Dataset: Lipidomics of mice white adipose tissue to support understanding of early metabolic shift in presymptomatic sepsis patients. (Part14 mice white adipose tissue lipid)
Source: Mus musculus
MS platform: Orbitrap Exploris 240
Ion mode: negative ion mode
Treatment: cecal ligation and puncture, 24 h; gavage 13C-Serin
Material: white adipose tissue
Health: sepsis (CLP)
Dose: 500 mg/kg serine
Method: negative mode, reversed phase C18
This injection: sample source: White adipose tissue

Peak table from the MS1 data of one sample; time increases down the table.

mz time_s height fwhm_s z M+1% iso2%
777.363 824 1.4e5 4 - - -
693.440 824 1.3e5 3 1 71 -
248.900 824 1.2e5 14 - - -
352.853 824 1.1e5 16 - - -
1322.930 824 1.1e5 3 - - -
291.200 824 1.1e5 8 - - -
822.563 824 1.0e5 3 - - -
755.489 825 4.7e5 4 1 47 -
1207.061 825 3.1e5 4 1 73 38
1205.062 825 2.3e5 5 1 109 -
784.442 825 2.3e5 4 1 58 -
1252.068 825 1.5e5 3 1 104 74
265.148 825 1.5e5 8 - - -
1010.131 825 1.4e5 4 1 97 -
639.520 825 1.4e5 4 1 42 -
1102.183 825 1.3e5 10 - - -
1295.112 825 1.2e5 5 1 116 -
912.640 825 1.2e5 3 - - -
1009.129 825 1.2e5 14 - - -
449.312 825 9.8e4 10 - - -
491.359 826 6.9e5 11 1 36 12
239.949 826 3.2e5 16 - - -
609.557 826 2.2e5 11 1 47 -
1370.149 826 1.6e5 9 1 71 49
277.184 826 1.2e5 11 - - -
1251.067 826 1.1e5 3 - - -
1297.111 826 2.2e5 4 1 63 35
492.109 826 1.9e5 14 1 28 97
861.672 826 1.3e5 3 - - -
581.526 826 1.1e5 16 1 47 -
1324.307 826 1.1e5 7 - - -
371.065 826 1.1e5 9 - - -
422.230 826 1.0e5 7 - - -
514.893 827 1.9e5 16 - - -
1098.202 827 1.8e5 3 - - -
1099.272 827 1.6e5 10 1 97 91
1325.303 827 1.6e5 4 1 70 -
1086.219 827 1.4e5 3 1 66 -
241.946 827 1.2e5 14 - - -
941.205 827 1.2e5 5 1 78 104
424.911 827 1.1e5 18 - - -
310.931 828 4.6e5 16 - - -
1147.094 828 3.3e5 9 - - -
1019.220 828 3.3e5 5 1 85 86
297.153 828 2.4e5 12 1 24 -
521.082 828 2.3e5 5 1 42 34
715.573 828 2.0e5 4 1 61 -
861.183 828 1.8e5 4 1 73 64
1339.069 828 1.7e5 5 - - -
1427.118 828 1.7e5 7 1 122 -
1031.158 828 1.5e5 3 - - -
1149.092 828 1.5e5 9 1 57 -
1191.098 828 1.3e5 5 - - -
1374.961 828 1.3e5 4 1 103 73
326.188 828 1.2e5 19 - - -
1356.035 828 1.2e5 3 1 70 -
705.544 828 1.2e5 3 - - -
312.172 828 1.1e5 10 - - -
805.623 828 1.1e5 7 - - -
1337.067 828 1.0e5 5 1 115 -
1189.230 828 1.0e5 7 1 79 88
596.562 828 9.8e4 3 - - -
242.943 828 8.1e5 15 - - -
800.429 828 6.9e5 5 1 49 39
304.914 828 4.9e5 17 - - -
810.458 828 4.6e5 4 1 56 13
421.226 828 4.2e5 8 - - -
665.536 828 3.6e5 4 1 48 -
1265.138 828 3.4e5 5 - - -
288.936 828 3.4e5 8 1 14 -
440.889 828 3.3e5 8 - - -
1263.137 828 3.0e5 4 - - -
1145.095 828 2.9e5 10 1 100 -
1340.066 828 2.3e5 5 1 96 33
239.903 828 2.1e5 11 - - -
372.901 828 2.0e5 10 - - -
508.876 828 1.9e5 16 - - -
1192.098 828 1.9e5 5 1 86 66
205.988 828 1.8e5 21 - - -
776.533 828 1.5e5 8 - - -
368.889 828 1.3e5 93 - - -
814.485 828 1.2e5 3 1 45 -
264.030 828 1.1e5 12 - - -
1025.249 828 1.1e5 8 1 78 77
576.863 828 1.1e5 22 - - -
254.917 828 1.0e5 8 - - -
1055.045 828 1.0e5 9 1 69 89
1384.986 828 1.0e5 3 - - -
790.400 829 8.2e5 7 1 48 63
949.163 829 6.1e5 4 1 81 87
777.531 829 5.4e5 9 1 47 -
1086.130 829 5.0e5 20 - - -
781.504 829 4.9e5 5 1 41 10
378.918 829 4.8e5 15 - - -
226.966 829 2.9e5 8 - - -
446.905 829 2.4e5 16 - - -
877.126 829 1.9e5 4 1 77 67
803.378 829 1.5e5 6 - - -
719.456 829 1.4e5 4 1 67 -
420.841 829 1.4e5 48 - - -
1364.931 829 1.1e5 3 - - -
1205.279 829 1.0e5 3 - - -
452.922 829 9.8e4 15 - - -
1039.214 830 3.3e5 5 1 103 97
1323.105 830 1.5e5 3 1 119 -
365.884 830 1.2e5 22 - - -
756.590 830 1.1e5 6 - - -
215.868 830 1.9e5 16 - - -
772.586 831 4.5e5 4 1 47 14
664.588 831 3.5e5 4 1 43 18
219.845 831 3.2e5 7 - - -
221.842 831 2.1e5 7 - - -
655.563 831 2.1e5 5 1 40 -
205.840 831 2.0e5 15 - - -
229.921 831 1.7e5 7 - - -
1101.257 831 1.7e5 3 1 87 79
616.224 831 1.2e5 10 - - -
231.918 831 1.1e5 15 - - -
638.573 832 6.5e5 5 1 45 13
628.544 832 2.5e5 3 1 49 36
1171.237 832 2.4e5 3 1 59 -
261.892 832 2.4e5 8 - - -
1093.220 832 2.4e5 3 1 78 -
1169.238 832 2.3e5 3 - - -
1091.222 832 1.7e5 3 - - -
217.865 832 1.5e5 8 - - -
263.889 832 1.4e5 7 - - -
299.002 832 1.4e5 7 - - -
504.135 832 1.2e5 14 - - -
567.088 832 1.1e5 7 - - -
706.559 832 1.0e5 4 - - -
1057.244 832 8.3e5 3 1 65 40
1235.144 832 7.2e5 5 - - -
875.144 832 7.0e5 3 1 73 62
927.677 832 3.0e5 5 1 42 -
844.643 832 2.4e5 4 1 37 46
1148.094 832 2.2e5 10 - - -
922.659 832 2.0e5 3 1 54 -
461.116 832 1.6e5 5 - - -
622.578 833 2.8e5 4 1 47 -
1249.215 833 2.5e5 6 1 91 57
1247.217 833 2.0e5 4 1 91 -
512.166 833 1.3e5 7 - - -
726.534 833 1.0e5 8 - - -
849.661 833 1.0e5 3 - - -
995.664 833 9.9e4 5 1 87 -
1472.344 834 1.4e5 3 1 128 103
681.524 834 1.3e5 3 - - -
735.559 834 8.0e5 4 1 47 -
828.656 834 6.2e5 4 1 48 21
806.387 834 4.1e5 4 1 50 95
1264.139 834 3.0e5 5 - - -
833.674 834 2.8e5 5 1 57 16
803.546 834 2.7e5 3 1 40 -
816.416 834 2.6e5 3 1 54 76
1266.141 834 2.3e5 5 1 63 -
502.138 834 1.9e5 8 1 32 -
818.628 834 1.8e5 3 1 50 44
734.562 834 1.8e5 3 - - -
1265.231 834 1.6e5 7 1 111 -
807.520 834 1.5e5 3 - - -
896.643 834 1.3e5 3 - - -
826.445 834 9.9e4 3 - - -
758.591 835 4.1e5 3 1 54 -
789.521 835 1.2e5 3 - - -
707.594 835 5.9e5 4 1 45 -
1342.193 836 7.3e5 5 1 49 27
1351.172 836 1.4e5 7 - - -
241.056 837 4.9e5 3 - - -
877.144 837 3.9e5 4 - - -
1388.173 837 3.8e5 3 1 66 62
871.691 837 3.3e5 3 1 65 -
1364.137 837 2.9e5 4 1 66 83
654.559 837 2.6e5 5 - - -
1026.250 837 2.6e5 3 1 70 -
1397.209 837 2.2e5 5 1 91 55
1352.180 837 2.2e5 3 1 77 59
1261.286 837 2.1e5 3 1 95 -
1386.174 837 1.9e5 5 1 129 -
1374.181 837 1.6e5 5 - - -
1396.205 837 1.4e5 4 - - -
1260.284 837 1.2e5 4 - - -
227.495 837 1.1e5 4 - - -
1324.175 837 1.0e5 4 - - -
387.097 837 8.2e5 3 1 30 21
1274.306 837 7.9e5 3 1 86 53
240.059 837 7.5e5 3 - - -
225.025 837 7.0e5 3 - - -
203.087 837 6.1e5 4 - - -
1273.304 837 5.8e5 4 - - -
1098.204 837 3.7e5 5 1 89 -
951.234 837 3.1e5 3 1 65 59
1152.189 837 3.1e5 3 1 102 77
521.083 837 2.7e5 3 - - -
1037.234 837 2.5e5 4 1 90 -
1230.206 837 2.2e5 6 - - -
1325.180 837 2.0e5 3 - - -
1272.302 837 1.9e5 3 - - -
203.074 837 1.7e5 4 - - -
1363.144 837 1.6e5 4 - - -
1359.299 837 1.5e5 3 1 123 -
1013.199 837 1.5e5 3 - - -
1292.197 837 1.4e5 3 - - -
791.144 837 1.2e5 5 - - -
729.179 837 1.1e5 5 - - -
1372.176 837 1.1e5 7 1 84 -
1291.193 837 1.1e5 3 - - -
1406.181 837 1.1e5 5 - - -
1377.188 837 1.0e5 5 - - -
567.088 838 7.2e5 3 1 35 22
1231.206 838 2.9e5 5 1 69 -
1097.202 838 2.8e5 5 - - -
836.649 838 2.1e5 3 1 72 -
862.665 838 1.7e5 5 - - -
1103.253 838 1.6e5 3 - - -
1381.214 838 1.4e5 6 - - -
1058.581 838 1.3e5 3 - - -
981.650 839 3.8e5 5 1 66 -
835.646 839 2.4e5 5 - - -
1151.189 839 2.1e5 5 - - -
1049.636 839 1.9e5 5 - - -
975.631 839 1.7e5 4 - - -
903.632 839 1.6e5 5 - - -
1043.619 839 1.5e5 4 - - -
990.598 839 1.4e5 3 1 43 -
1111.607 839 1.3e5 3 - - -
930.648 839 1.1e5 3 - - -
897.641 839 1.0e5 7 - - -
1214.130 839 9.9e4 5 - - -
1183.267 840 6.9e5 3 1 105 105
1202.193 840 6.7e5 4 1 113 -
1184.133 840 4.3e5 3 1 76 78
1182.131 840 2.9e5 3 1 79 -
1212.221 840 2.3e5 3 1 87 85
1265.221 840 1.4e5 9 - - -
1216.240 840 1.3e5 3 1 80 73
757.583 841 1.5e5 3 1 63 -
858.668 842 2.8e5 4 1 55 -
504.135 842 1.4e5 12 1 27 -
461.116 843 5.7e5 4 1 40 23
1157.167 843 4.9e5 8 1 100 95
507.121 843 2.2e5 4 1 46 32
1330.039 843 2.0e5 5 1 84 74
1329.040 843 1.3e5 4 - - -
299.866 843 1.0e5 13 - - -
1085.128 843 6.2e5 7 1 101 99
969.192 843 3.7e5 5 - - -
1156.161 843 3.6e5 4 - - -
1154.162 843 2.9e5 4 1 97 -
1146.133 843 2.6e5 5 1 71 56
1120.240 843 2.4e5 3 1 65 37
768.372 843 1.6e5 4 1 50 98
1235.257 843 1.5e5 4 1 56 -
341.049 843 1.2e5 22 - - -
1126.210 843 1.1e5 6 1 85 56
1338.069 843 9.9e4 4 1 91 -
1169.237 844 7.0e5 5 1 98 95
1093.220 844 5.6e5 5 1 69 53
1091.221 844 4.3e5 5 1 97 -
1144.133 844 2.3e5 5 1 87 -
875.686 844 1.4e5 5 1 58 -
637.589 845 3.5e5 5 1 38 -
746.137 845 3.2e5 5 1 49 -
789.144 845 2.1e5 4 1 69 57
263.889 845 1.8e5 13 - - -
654.579 845 1.6e5 4 1 42 -
219.892 845 1.2e5 12 - - -
492.109 845 1.2e5 12 - - -
297.869 845 1.0e5 12 - - -
627.560 845 9.9e4 5 1 56 -
794.387 845 2.1e5 3 1 42 98
217.865 845 1.5e5 13 - - -
1205.261 845 1.5e5 4 1 109 -
723.558 845 9.9e4 3 - - -
221.842 846 2.1e5 13 - - -
229.921 846 1.9e5 13 - - -
720.371 847 4.3e5 3 1 36 -
1151.193 847 1.4e5 5 - - -
221.889 847 1.1e5 13 - - -
1270.070 848 1.3e5 4 1 80 70
1204.099 848 1.1e5 5 1 99 -
1118.210 849 5.9e5 6 1 59 32
1148.142 849 2.5e5 3 1 96 -
1229.205 849 2.3e5 6 1 98 -
1153.194 849 2.2e5 6 1 85 59
1151.126 849 2.1e5 3 1 84 -
678.604 849 1.7e5 4 1 45 -
1152.194 849 1.6e5 5 - - -
1206.100 849 1.5e5 4 1 71 54
303.939 849 1.4e5 13 - - -
692.620 849 1.2e5 5 1 47 -
1214.128 849 1.2e5 5 1 101 -
1140.109 849 1.1e5 3 1 88 82
1233.198 849 1.0e5 5 1 56 -
1150.137 849 3.9e5 3 - - -
231.918 849 1.2e5 13 - - -
1139.241 849 1.2e5 3 1 100 84
756.591 850 1.8e5 7 1 52 -
1085.128 851 4.2e5 4 1 103 -
207.837 851 3.3e5 13 - - -
219.845 851 3.2e5 13 - - -
205.840 851 3.1e5 13 - - -
261.892 851 2.8e5 13 - - -
215.868 851 2.2e5 13 - - -
842.672 851 2.2e5 4 1 54 -
494.106 851 1.1e5 13 - - -
209.834 851 1.1e5 12 - - -
1205.261 851 4.6e5 10 1 99 -
1243.239 851 1.2e5 7 1 81 67
521.083 851 1.1e5 7 - - -
1425.192 853 2.3e5 2 - - -
1438.162 853 2.0e5 4 1 85 101
1427.185 853 1.5e5 5 1 69 -
224.027 853 7.8e5 3 1 9 -
240.059 853 4.1e5 4 - - -
743.139 853 3.8e5 5 - - -
1347.324 853 3.7e5 4 1 130 -
744.139 853 3.3e5 5 - - -
745.138 853 2.7e5 5 1 47 25
1025.252 853 2.1e5 3 - - -
1099.272 853 1.5e5 3 1 94 88
1191.232 853 1.4e5 5 1 82 -
203.074 853 1.2e5 5 - - -
1334.304 853 1.1e5 3 1 115 100
1366.213 853 1.1e5 7 - - -
875.145 853 9.8e4 5 - - -
297.047 854 7.2e5 4 1 20 12
387.097 854 5.8e5 3 1 29 15
225.025 854 5.8e5 3 - - -
203.087 854 4.4e5 4 - - -
241.057 854 2.7e5 3 - - -
1026.253 854 2.3e5 3 1 101 70
1470.225 854 1.2e5 4 1 87 -
1420.245 854 8.0e5 5 1 127 -
678.604 854 6.7e5 4 1 52 18
849.661 854 2.9e5 5 1 58 43
1425.238 854 2.4e5 3 - - -
1063.652 854 2.3e5 4 1 49 -
1460.195 854 1.9e5 7 1 119 -
1266.229 854 1.8e5 9 1 112 76
1434.319 854 1.3e5 3 1 110 -
1473.227 854 1.2e5 4 - - -
1265.229 854 1.1e5 13 - - -
1457.206 854 9.9e4 18 - - -
1447.206 854 9.8e4 4 1 76 80
995.664 855 4.9e5 5 1 44 18
917.648 855 2.0e5 5 1 55 39
668.576 855 1.8e5 4 1 62 39
989.648 855 1.8e5 5 1 66 -
876.680 855 1.7e5 5 1 58 -
1004.612 855 1.5e5 5 1 77 -
985.636 855 1.4e5 5 1 50 -
695.594 855 1.4e5 4 1 37 -
1125.622 855 1.3e5 4 - - -
1131.640 855 1.0e5 4 1 75 -
461.116 856 1.1e5 7 - - -
944.662 856 1.1e5 5 - - -
271.921 856 1.4e5 11 - - -
299.002 856 1.3e5 15 - - -
512.166 856 1.2e5 13 - - -
685.543 857 7.1e5 4 1 42 9
756.372 857 6.1e5 4 1 37 93
766.401 857 5.6e5 4 1 49 81
1159.166 857 4.5e5 5 1 82 44
757.504 857 3.1e5 3 1 49 -
753.531 857 2.4e5 3 - - -
1307.185 857 2.4e5 16 1 130 -
776.429 857 2.2e5 3 1 44 41
760.367 857 2.0e5 3 1 48 -
684.546 857 1.7e5 3 - - -
1236.143 857 1.1e5 6 - - -
893.155 857 1.1e5 7 1 73 78
229.874 857 1.0e5 12 - - -
1247.219 858 4.5e5 7 1 117 -
1157.167 858 3.5e5 5 1 111 -
872.682 858 3.2e5 4 1 51 22
965.195 858 2.3e5 8 - - -
1361.210 858 1.7e5 7 - - -
493.242 858 1.5e5 13 1 29 -
1222.132 858 1.2e5 24 1 56 -
1370.158 858 1.0e5 14 - - -
940.668 858 1.0e5 3 - - -
967.194 858 1.8e5 5 - - -
1353.191 858 1.6e5 12 1 128 -
1278.211 859 6.9e5 4 1 74 50
1276.212 859 5.4e5 3 1 96 -
239.949 859 2.0e5 12 - - -
1258.152 859 1.7e5 5 1 96 80
1286.248 859 1.6e5 3 1 109 -
1256.152 859 1.3e5 3 1 83 -
1268.177 860 7.4e5 4 1 86 74
1266.177 860 4.2e5 4 1 111 -
1257.287 860 3.9e5 4 1 99 103
711.559 860 3.5e5 5 1 43 -
1458.204 860 1.2e5 11 1 98 -
1368.151 860 1.0e5 16 - - -
792.416 860 1.5e5 4 1 41 74
737.573 861 2.7e5 4 1 48 -
784.385 861 2.6e5 5 1 43 31
782.387 861 2.0e5 5 1 61 -
